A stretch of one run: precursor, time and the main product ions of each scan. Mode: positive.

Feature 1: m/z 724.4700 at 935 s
165.1086:3 175.1055:4 191.1105:8 192.1227:4 193.2262:2
209.1701:4 233.2429:8 234.2946:5 235.1740:30 236.1876:16
255.2009:5 256.2177:3 277.2884:31 278.2800:29 279.1959:17
280.1959:10 299.2600:5 300.3370:3 303.3173:5 321.2769:17
322.3143:19 323.2583:9 324.2379:6 366.4388:3 367.3537:5
368.2603:4 411.3716:4 412.3191:4 456.4058:2 593.4978:7
594.4800:24 595.5442:6 618.6094:2 705.5796:7 706.6431:100
707.6324:26

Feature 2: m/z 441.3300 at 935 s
101.1240:4 201.2593:4 225.2513:4 267.1064:11 282.3184:4
285.1844:6 310.3582:3 315.2387:3 319.3056:4 327.3848:4
353.4284:4 355.4260:6 367.4017:5 369.4521:4 378.4165:31
385.2691:47 386.0941:8 394.8703:7 397.4079:7 405.4064:12
406.4854:5 409.3375:12 423.5185:100 424.5115:30

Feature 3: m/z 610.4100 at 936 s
221.2007:1 227.2796:18 281.0925:2 355.1660:32 371.1824:2
577.2485:2 591.9872:1 592.9537:8 593.5671:100

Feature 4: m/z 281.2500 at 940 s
113.0926:1 155.1788:2 183.2330:3 197.2187:6 206.2548:1
207.2523:6 211.2682:4 221.1951:5 225.2321:12 235.2991:7
245.2932:25 246.1871:2 263.3218:100 264.2426:4

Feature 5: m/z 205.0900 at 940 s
83.0863:1 97.1363:2 117.1017:4 123.1639:6 125.1557:2
131.1363:2 132.0659:1 135.1751:85 145.1734:9 145.8360:3
147.1950:9 149.0708:100 151.1680:2 159.1882:2 161.1236:12
164.1750:5 166.0988:3 187.2122:51 188.1217:6

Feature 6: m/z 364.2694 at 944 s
207.2510:2 262.1561:1 263.2636:12 308.3812:2 319.2964:100
347.3939:4

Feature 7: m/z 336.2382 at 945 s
115.1135:14 122.9540:21 137.0689:16 138.1335:12 151.0573:29
191.9339:21 196.2461:64 224.2664:20 262.1021:34 276.3398:37
279.1890:17 290.3176:100 292.3371:97 298.7433:27 302.7179:18

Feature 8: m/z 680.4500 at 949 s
103.0389:100 104.0422:17 105.0431:6 121.0647:9 122.0682:3
147.0652:5 147.0804:5 148.0833:2 165.0907:5 166.0939:2
233.1895:10 234.1928:9 235.1952:3 277.2155:8 278.2193:8
279.2224:3 392.2069:13 393.2105:7 410.2172:9 411.2213:5
420.2005:4 455.2394:2 476.2627:4 477.2664:4 492.2825:2
493.2907:13 494.2772:13 495.2791:10 510.2924:2 511.2929:2
521.2844:5 522.2902:2 577.3485:5 578.3511:6 595.3572:6
596.3638:3

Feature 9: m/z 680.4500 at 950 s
147.0813:4 165.1485:4 175.2279:4 191.1396:8 192.1215:4
209.1936:5 210.1906:4 233.2348:8 235.1994:35 236.1767:20
237.1981:5 255.2877:4 277.3410:31 278.3489:33 279.2721:24
280.2704:12 299.3097:5 304.3424:5 321.3521:20 322.3798:22
323.3559:14 324.2949:6 367.3811:6 368.3673:4 476.4594:4
494.5273:3 549.4731:13 550.4753:37 551.4616:14 577.5610:32
578.6614:24 594.5945:15 595.5976:10 661.7345:10 662.6548:100
663.6232:46

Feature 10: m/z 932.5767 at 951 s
228.0426:21 271.3219:6 279.2361:3 287.3242:4 331.2974:3
359.3040:9 363.2977:3 381.3689:3 393.4540:4 419.4177:3
425.5109:4 433.4789:4 451.4664:6 465.5087:3 487.4632:7
495.4430:6 509.5817:3 531.5902:14 539.4428:3 566.6249:3
575.7449:3 601.7467:6 619.4901:4 663.7018:4 689.6316:8
751.1272:3 819.8275:6 820.9116:3 828.8512:3 834.6804:6
847.8229:3 869.3184:3 872.9839:3 914.0537:6 915.2218:43
915.8550:100

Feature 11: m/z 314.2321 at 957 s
135.0858:2 150.0396:7 158.9941:3 164.1380:1 167.0766:1
184.2326:5 189.2083:1 192.2158:2 205.2254:2 230.2489:2
266.9872:1 268.3125:1 276.7672:2 278.2484:4 282.3212:8
297.3594:100 298.3333:2

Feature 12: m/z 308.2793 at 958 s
123.1148:13 124.1121:7 125.0750:4 140.1737:7 152.1954:5
197.1909:3 207.2595:9 211.2663:3 223.2352:3 234.2840:5
236.0483:20 237.2348:6 251.2506:15 252.2587:22 266.3308:14
290.3109:100 299.0862:6

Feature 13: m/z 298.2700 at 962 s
139.1219:28 153.9545:30 163.1630:12 165.2128:10 170.2186:19
171.2100:34 199.2528:12 239.1820:41 239.8740:13 242.2985:36
242.9527:13 262.3008:26 264.2245:21 282.2466:100 282.8854:10

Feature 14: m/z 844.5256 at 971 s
227.2195:100 227.8690:5 235.1559:3 271.2950:2 287.2255:1
359.3111:3 363.2737:1 403.2135:1 407.3586:1 451.3782:1
487.4471:7 495.3279:1 531.5733:6 539.5014:1 575.5929:1
601.5840:1 645.6426:1 659.7744:28 704.8007:1 731.8085:3
732.7920:4 745.1818:1 827.6117:47 828.3877:2

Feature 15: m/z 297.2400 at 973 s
91.1243:3 111.1326:1 119.0991:18 123.0608:3 125.1508:2
137.1804:3 139.1468:2 147.1573:2 156.1687:1 165.1981:1
167.1576:2 177.1808:6 179.1475:23 179.8351:3 195.1629:5
197.2115:2 199.2401:2 209.2565:4 213.2255:2 214.1467:1
215.2742:5 227.2784:4 237.3001:4 239.2669:4 241.2312:11
253.2697:5 255.2239:1 261.3028:8 265.2667:3 266.3156:1
268.2148:2 269.2204:5 279.3116:100 280.2720:5

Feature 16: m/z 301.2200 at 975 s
95.0858:3 123.1166:3 135.0804:19 137.1324:4 140.1433:100
141.1467:15 149.0595:21 149.0964:4 151.1476:2 153.1273:3
175.0750:2 175.1114:9 179.1431:4 189.0910:3 189.1269:3
199.1133:2 201.1266:5 203.1058:6 215.1421:3 217.1220:20
227.1423:3 231.1365:4 239.2348:4 240.2425:3 243.1747:5
245.1532:4 245.1909:3 259.1675:3 263.7327:20 264.2339:18
264.7364:3 282.3153:27 283.2063:9 283.3180:10 291.7636:2
292.2637:3

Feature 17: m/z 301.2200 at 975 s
121.1523:3 125.1100:8 135.1294:9 137.1473:4 140.1265:50
149.0615:20 173.2102:2 177.2223:5 205.2298:4 213.1006:9
217.1806:17 217.9427:2 219.1523:4 231.2537:5 243.2688:14
254.2906:2 255.2722:2 264.1214:30 265.2022:5 271.8234:2
283.3380:100 292.3609:12

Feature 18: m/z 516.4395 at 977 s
117.1494:1 140.9819:1 165.1676:2 177.1737:2 205.0746:1
231.2135:1 253.2675:1 295.7946:1 359.3471:50 360.0035:4
375.3459:1 379.3678:1 387.4529:6 402.4963:1 405.4303:7
414.5036:2 417.4975:2 440.5365:1 455.8478:2 456.5038:2
457.4655:69 458.5341:5 459.9791:3 470.6765:4 471.5522:100
472.5369:5 480.4861:2 481.4952:3 482.5395:4 498.5320:21
499.5158:18 507.7770:12

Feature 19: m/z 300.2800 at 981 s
116.1410:1 140.1732:100 141.1151:13 141.9173:1 200.0015:1
240.1843:3 264.0316:57 265.2321:2 292.0380:18 292.7759:2

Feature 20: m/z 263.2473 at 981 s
107.1086:10 123.1577:69 123.9467:6 125.1393:9 132.1712:100
150.1107:7 151.1794:47 178.1813:11 179.1841:77 181.1136:8
193.1890:46 193.8124:17 208.0727:11 217.2762:48 218.2207:7
219.2465:14 220.2023:7 221.2406:25 221.9120:8

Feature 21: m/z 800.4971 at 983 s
227.2749:100 227.9247:13 235.2458:3 243.2642:1 331.4105:1
359.4338:3 363.4324:1 381.4677:2 407.3112:1 443.4928:1
451.3586:1 469.5704:2 487.4984:15 513.6047:1 531.5421:8
575.5995:1 601.5829:2 619.7644:1 645.8913:1 646.7941:1
647.8942:2 660.8400:3 661.8317:4 687.9160:5 688.7482:12
695.4535:2 701.1458:9 714.9924:1 727.9646:2 782.0142:2
783.0869:10 783.7429:59 784.7991:2 791.7029:2

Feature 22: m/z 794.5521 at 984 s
479.3120:2 507.3049:2 563.3694:71 573.3566:1 581.3809:8
591.3632:3 629.4168:6 647.4275:100 665.4371:18

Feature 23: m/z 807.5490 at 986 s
103.0391:1 507.3044:1 545.3614:2 563.3692:32 581.3802:6
591.3643:5 629.4175:3 647.4276:100 665.4371:27 675.4199:3
731.4841:15 749.4954:11 807.5493:2

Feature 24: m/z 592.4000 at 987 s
103.0390:100 104.0423:19 105.0431:12 120.0104:2 121.0650:8
122.0687:3 140.1429:3 145.9839:2 147.0640:6 147.0800:3
161.0725:2 165.0910:7 166.0941:5 167.0934:4 210.0475:2
219.7905:2 222.2238:2 233.1886:10 234.1924:7 235.1951:5
240.8739:2 277.2170:12 278.2183:10 279.2229:5 327.7713:2
343.9669:3 479.3918:4 508.3119:5 567.4708:2

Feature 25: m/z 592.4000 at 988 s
147.1651:7 165.0833:10 166.1041:5 191.1598:9 192.1655:6
209.2029:15 210.2068:10 211.2294:7 233.2686:5 234.2980:6
235.2162:37 236.2267:24 237.2600:13 253.2241:5 254.2173:4
277.2730:29 278.3244:30 279.2858:28 280.2928:14 281.3499:6
298.2831:5 299.3377:4 321.3674:20 322.3656:32 323.3777:17
324.2783:6 367.3797:5 461.3752:38 462.3911:98 463.4055:83
479.5672:22 489.5504:5 490.5583:9 573.7084:16 574.5747:98
575.5513:100

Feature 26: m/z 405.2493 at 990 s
135.0664:3 219.1237:3 220.1078:2 247.1184:1 274.1669:1
291.1940:19 303.1815:100 318.1813:1 321.1918:10 375.2514:55
405.2443:3

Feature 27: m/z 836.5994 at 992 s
207.9974:5 479.3138:2 545.3585:2 563.3688:50 581.3795:7
591.3654:4 629.4135:4 647.4268:100 665.4370:22 675.4189:3
731.4837:8 749.4955:8

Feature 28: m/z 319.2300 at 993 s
109.1421:3 113.1210:3 123.0587:7 135.1612:30 149.1617:16
163.2058:3 165.1801:8 167.1903:2 177.1627:10 179.2054:25
193.2437:9 197.2467:100 205.2551:11 217.2448:64 218.0682:3
263.2945:18 273.3242:40 277.3259:5 290.7045:3 302.3661:8

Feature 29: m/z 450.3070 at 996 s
338.3527:3 390.4427:2 393.7914:2 404.4339:4 405.4418:100
414.4795:2 415.3180:1 431.6707:4 432.5210:15 433.4990:10
441.2315:1

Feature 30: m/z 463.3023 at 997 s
165.0884:2 227.2745:3 229.2659:2 234.2947:2 299.3396:4
341.3997:3 347.3990:3 349.4178:3 350.3961:10 351.4062:5
361.2754:3 362.3451:3 363.4473:3 365.3517:3 370.8000:28
376.4307:7 379.4243:5 383.3385:2 387.2251:4 389.2805:7
393.4621:4 400.4573:3 401.6887:2 403.3804:11 405.3925:90
407.4637:15 418.4657:5 419.4394:3 421.4471:4 428.4584:3
429.5258:2 435.4508:2 444.4226:22 445.4791:100 446.3967:48
454.9258:6

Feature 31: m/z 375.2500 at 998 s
149.0594:1 190.1098:3 207.1362:8 208.1202:2 232.1203:1
233.1154:1 234.1232:4 255.2316:3 256.2353:1 259.1440:4
274.1674:5 291.1939:100 292.1776:1 317.1737:1 318.1809:8
332.2329:4 375.2510:33

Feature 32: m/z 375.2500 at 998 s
217.1694:3 232.1779:3 233.2820:1 237.2585:1 253.1724:3
255.3193:5 256.3097:2 259.2078:32 273.2771:1 274.2549:73
275.2153:3 291.2802:100 292.2574:7 301.2424:5 316.3263:1
317.3113:17 318.2731:19 319.2352:4 329.3911:2 330.3664:3
331.3415:6 333.3927:2 339.4070:1 356.6725:3 357.3765:14
358.3545:3 360.3556:1

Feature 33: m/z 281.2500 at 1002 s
111.1447:21 112.9858:12 125.1318:16 165.2164:30 166.1523:11
177.2005:14 183.2238:30 189.2313:22 195.2474:13 197.2330:31
211.2422:33 225.2869:39 225.9659:15 237.2217:14 246.2560:31
264.3159:100

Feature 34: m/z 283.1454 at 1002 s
99.1139:4 125.1343:6 139.1683:4 141.1435:7 161.1193:3
191.2068:10 193.1897:4 195.2195:6 197.2300:3 209.2246:11
211.2696:12 225.2730:12 226.2823:7 227.1908:100 237.2707:6
246.2618:3 248.2734:10 255.2757:4

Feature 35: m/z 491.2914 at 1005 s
363.4442:15 364.1102:2 379.4677:2 417.4199:22 418.0574:2
419.4234:3 435.3982:21 436.0036:2 473.4617:100 474.2453:8

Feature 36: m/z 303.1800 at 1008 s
149.1328:8 163.1671:5 179.2328:1 181.2316:5 190.8935:28
191.8284:2 203.2490:5 205.2377:4 217.2729:5 218.2728:3
219.1737:28 220.2549:8 221.2732:1 229.2099:4 233.2404:8
235.2967:1 243.2486:3 243.9102:1 245.2697:8 246.9868:100
247.8060:5 257.2927:23 258.2095:2 269.2424:1 285.3400:70

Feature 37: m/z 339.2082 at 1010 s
151.1864:2 217.2047:3 283.2469:100 283.8739:11 321.3867:19

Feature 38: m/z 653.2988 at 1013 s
499.4099:1 523.2551:1 541.3471:22 548.6156:1 551.5425:1
579.4223:11 581.5003:1 593.6542:1 595.6256:1 597.4384:100
598.4393:2 607.5981:2 634.8149:1 635.5284:11 636.5709:1
644.5309:1

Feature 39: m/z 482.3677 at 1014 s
227.2871:9 340.4173:1 341.3843:3 342.2949:1 415.5062:1
419.4839:2 422.4669:1 447.5103:2 463.5198:3 465.4960:100
466.4576:1

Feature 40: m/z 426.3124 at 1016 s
198.1904:4 210.2587:4 215.7714:3 260.3169:11 281.3453:3
286.3484:4 294.1429:5 303.3034:4 304.3468:5 322.2347:3
323.3501:6 337.2943:4 339.3229:38 345.3133:10 363.3732:31
364.4283:3 365.7905:6 366.4444:13 367.4355:6 370.4082:8
373.4350:3 378.0562:3 382.4558:8 391.4576:19 394.4713:10
398.4471:5 407.7357:26 408.4596:100 409.4209:77 417.8112:8

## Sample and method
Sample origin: Homo sapiens
Mass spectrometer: LTQ Orbitrap Velos
Run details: treatment: mock infection; method: lipidomics LC-MS/MS positive mode, HSS T3 column, LTQ Orbitrap Velos; material: primary human airway epithelial cells; time: 12 h
Project: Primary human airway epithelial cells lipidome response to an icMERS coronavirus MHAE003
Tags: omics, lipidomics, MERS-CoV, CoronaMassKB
